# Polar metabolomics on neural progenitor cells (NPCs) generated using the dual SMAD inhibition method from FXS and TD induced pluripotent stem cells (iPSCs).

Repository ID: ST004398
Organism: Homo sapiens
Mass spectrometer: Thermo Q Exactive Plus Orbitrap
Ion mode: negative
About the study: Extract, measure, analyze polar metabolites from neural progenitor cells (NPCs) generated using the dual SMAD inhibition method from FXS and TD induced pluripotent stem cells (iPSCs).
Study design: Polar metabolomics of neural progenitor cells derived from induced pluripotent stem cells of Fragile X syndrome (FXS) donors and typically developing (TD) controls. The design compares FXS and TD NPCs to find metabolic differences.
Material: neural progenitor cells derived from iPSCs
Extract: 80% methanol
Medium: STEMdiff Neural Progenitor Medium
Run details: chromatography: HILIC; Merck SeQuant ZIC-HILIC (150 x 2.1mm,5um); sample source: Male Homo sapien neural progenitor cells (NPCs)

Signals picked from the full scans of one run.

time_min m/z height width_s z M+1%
5.76 192.077 3.0e5 18 - -
5.76 187.081 2.9e5 10 - -
5.76 164.065 2.8e5 24 - -
5.76 126.030 2.8e5 16 - -
5.76 206.068 2.8e5 20 - -
5.76 160.070 2.7e5 25 - -
5.76 149.082 2.6e5 23 - -
5.76 220.084 2.6e5 13 - -
5.76 197.057 2.6e5 20 - -
5.76 215.068 2.5e5 18 - -
5.76 216.052 2.5e5 20 - -
5.76 214.109 2.4e5 18 - -
5.76 92.013 2.3e5 18 - -
5.76 164.057 2.3e5 16 - -
5.76 425.171 2.3e5 10 - -
5.76 129.029 2.2e5 20 - -
5.76 176.065 2.2e5 7 - -
5.76 175.025 2.1e5 20 - -
5.76 110.071 2.1e5 17 - -
5.76 174.086 2.1e5 6 - -
5.76 194.056 2.1e5 18 - -
5.76 195.067 2.0e5 8 - -
5.76 186.066 2.0e5 18 - -
5.76 174.030 2.0e5 7 - -
5.76 201.041 2.0e5 14 - -
5.76 160.087 1.9e5 6 - -
5.76 181.051 1.8e5 20 - -
5.76 163.069 1.8e5 17 - -
5.76 148.014 1.8e5 14 - -
5.76 175.098 1.8e5 6 - -
5.76 199.081 1.8e5 17 - -
5.76 125.054 1.7e5 11 - -
5.76 279.100 1.7e5 7 - -
5.76 129.045 1.6e5 11 - -
5.76 188.065 1.6e5 6 - -
5.76 190.081 1.6e5 28 - -
5.76 154.025 1.5e5 10 - -
5.76 233.068 1.5e5 8 - -
5.76 189.089 1.5e5 13 - -
5.76 243.063 1.4e5 7 - -
